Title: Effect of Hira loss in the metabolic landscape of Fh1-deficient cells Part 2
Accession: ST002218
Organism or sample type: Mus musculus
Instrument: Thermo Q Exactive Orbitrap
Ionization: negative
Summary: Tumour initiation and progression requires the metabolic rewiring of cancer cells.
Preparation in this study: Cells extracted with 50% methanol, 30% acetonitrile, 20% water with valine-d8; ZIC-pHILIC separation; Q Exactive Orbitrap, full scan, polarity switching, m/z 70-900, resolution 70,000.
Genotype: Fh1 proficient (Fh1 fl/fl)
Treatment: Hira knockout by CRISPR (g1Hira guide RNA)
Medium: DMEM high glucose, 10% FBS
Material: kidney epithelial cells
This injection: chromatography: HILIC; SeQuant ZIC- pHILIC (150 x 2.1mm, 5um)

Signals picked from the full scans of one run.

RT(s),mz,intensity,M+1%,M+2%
770,369.011,8.1e4,-,-
770,303.960,7.9e4,-,-
771,200.174,8.4e4,-,-
772,149.044,1.1e5,-,-
772,370.990,9.2e4,-,-
773,132.030,6.5e5,-,-
773,273.013,2.6e5,-,-
773,523.058,2.4e5,23,-
773,536.069,2.4e5,20,-
773,362.051,2.3e5,-,-
773,273.004,1.2e5,-,-
773,799.920,9.0e4,-,-
775,145.062,9.0e5,-,-
775,84.009,7.6e5,-,-
775,611.145,3.6e5,-,-
775,182.059,3.2e5,-,-
775,197.895,2.8e5,18,-
775,244.059,2.6e5,-,-
775,183.082,1.9e5,-,-
775,127.051,1.1e5,-,-
775,346.056,9.8e4,-,-
775,104.035,9.3e4,-,-
775,268.997,7.4e4,-,-
776,319.044,1.8e5,-,-
776,252.491,1.2e5,-,-
776,239.129,9.8e4,-,-
776,417.021,9.1e4,-,-
776,598.949,8.7e4,-,-
776,198.893,8.4e4,-,-
776,587.979,8.1e4,-,-
776,403.556,7.2e4,-,-
776,573.965,7.2e4,-,-
777,263.475,8.7e5,23,-
777,625.948,5.7e5,-,-
777,701.943,5.2e5,16,-
777,500.973,5.0e5,13,-
777,723.921,4.7e5,-,-
777,821.898,2.0e5,-,-
777,565.961,1.8e5,-,-
777,545.969,1.7e5,-,-
777,516.973,1.4e5,62,-
777,272.000,1.4e5,-,-
777,264.474,1.4e5,-,-
777,382.551,9.2e4,-,-
777,725.912,9.1e4,-,-
777,852.110,8.8e4,-,-
777,126.500,8.2e4,-,-
777,627.933,7.9e4,-,-
777,815.054,7.6e4,-,-
778,543.936,9.1e4,-,-
778,141.056,7.0e4,-,-
780,94.981,8.1e5,-,-
780,115.040,5.2e5,-,-
780,75.009,3.0e5,-,-
780,356.990,2.7e5,-,-
780,505.957,1.4e5,-,-
780,139.007,1.1e5,-,-
780,724.913,1.1e5,-,-
780,626.935,8.2e4,-,-
781,454.977,4.2e5,9,-
781,219.563,2.9e5,20,-
781,766.019,2.1e5,19,-
781,519.052,1.6e5,-,-
781,641.915,8.7e4,-,-
781,605.971,8.6e4,-,-
781,552.954,8.4e4,-,-
781,378.982,7.5e4,-,-
781,317.099,6.9e4,-,-
782,440.133,3.0e5,18,-
782,742.069,1.8e5,31,-
782,194.900,1.3e5,-,-
782,476.959,7.7e4,-,-
782,674.928,7.2e4,-,-
783,149.009,8.8e5,4,-
783,73.030,7.6e5,-,-
783,216.981,5.7e5,-,-
783,745.901,1.1e5,-,-
783,445.016,9.8e4,-,-
783,219.184,9.2e4,-,-
783,118.999,8.9e4,-,-
785,84.009,7.4e5,-,-
785,136.965,7.3e4,-,-
786,370.979,1.9e5,-,-
786,489.077,8.3e4,-,-
787,303.084,7.7e5,10,-
787,401.049,1.9e5,-,-
787,401.063,1.7e5,-,-
789,73.029,7.9e5,-,-
789,168.981,3.5e5,-,-
789,205.035,1.1e5,-,-
789,102.020,9.9e4,-,-
790,101.024,3.8e5,-,-
791,75.009,3.2e5,-,-
791,145.123,1.2e5,-,-
791,843.880,9.3e4,-,-
792,98.025,7.6e5,-,-
792,91.040,3.4e5,-,-
792,178.884,3.1e5,-,-
792,166.975,1.0e5,-,-
792,219.167,9.5e4,-,-
792,630.819,8.7e4,-,-
792,647.919,7.1e4,-,-
794,219.187,1.2e5,-,-
795,402.011,8.8e5,10,-
795,499.988,9.5e4,-,-
796,133.014,9.3e5,-,-
796,338.067,1.3e5,-,-
799,282.963,8.2e5,4,-
799,284.911,3.0e5,18,-
799,289.068,2.2e5,-,-
799,380.940,1.6e5,-,-
799,387.035,1.0e5,-,-
799,387.046,7.4e4,-,-
799,186.990,7.1e4,-,-
801,191.020,8.5e5,10,-
801,73.029,8.0e5,-,-
801,370.979,3.3e5,-,-
801,709.123,3.1e5,23,-
801,434.865,1.4e5,-,-
801,180.067,8.3e4,-,-
801,306.067,7.9e4,-,-
801,731.104,7.7e4,-,-
802,94.981,9.6e5,-,-
802,305.069,8.1e5,23,-
802,219.164,1.1e5,-,-
802,633.128,8.9e4,-,-
804,371.538,7.0e5,28,-
804,744.085,7.0e5,27,6
804,88.988,7.0e5,-,-
804,588.075,3.6e5,22,-
804,532.843,1.4e5,-,-
804,173.082,7.6e4,-,-
805,80.965,3.1e5,-,-
805,275.088,2.2e5,-,-
805,186.965,1.2e5,-,-
806,428.016,7.6e4,-,-
806,83.014,7.0e4,-,-
807,96.009,3.6e5,-,-
807,336.888,1.4e5,-,-
807,137.036,8.9e4,-,-
809,352.968,1.4e5,-,-
809,264.952,1.3e5,-,-
809,359.050,1.0e5,-,-
810,334.958,1.7e5,-,-
810,292.914,1.7e5,-,-
810,434.854,7.7e4,-,-
811,85.030,5.4e5,-,-
811,102.064,5.3e5,9,-
811,176.926,4.5e5,-,-
811,266.900,3.2e5,14,-
811,75.009,3.1e5,-,-
811,359.041,2.1e5,-,-
811,465.982,1.7e5,-,-
811,412.871,1.5e5,-,-
811,139.023,8.5e4,-,-
812,247.057,3.9e5,-,-
812,97.960,2.5e5,-,-
812,308.048,2.0e5,-,-
812,118.942,1.6e5,-,-
812,142.051,1.2e5,-,-
812,404.043,1.1e5,-,-
812,218.905,1.0e5,-,-
814,176.917,2.5e5,-,-
814,174.937,2.4e5,-,-
814,345.025,1.2e5,-,-
814,336.868,1.2e5,-,-
814,119.071,1.1e5,-,-
814,336.859,9.9e4,-,-
814,229.047,8.9e4,-,-
814,292.905,7.9e4,-,-
814,334.870,7.2e4,-,-
815,216.919,5.0e5,-,-
815,196.885,4.2e5,-,-
815,195.927,3.1e5,-,-
815,314.886,1.4e5,-,-
815,194.082,8.4e4,-,-
816,85.030,7.2e5,-,-
816,87.009,4.5e5,-,-
816,111.009,4.4e5,-,-
816,314.896,3.5e5,-,-
816,96.957,2.2e5,-,-
816,336.878,9.8e4,-,-
816,96.965,8.2e4,-,-
817,73.029,8.0e5,-,-
819,294.862,1.2e5,-,-
819,352.959,1.1e5,-,-
820,254.991,8.2e4,-,-
820,272.915,7.4e4,-,-
821,73.030,8.4e5,-,-
821,75.009,3.4e5,-,-
821,412.883,2.9e5,-,-
821,127.015,2.8e5,-,-
821,254.904,2.4e5,-,-
821,370.969,1.0e5,-,-
821,284.268,9.6e4,-,-
821,390.901,9.2e4,-,-
823,244.997,1.4e5,-,-
823,678.916,8.9e4,-,-
824,580.939,4.8e5,11,-
825,504.929,6.5e5,22,17
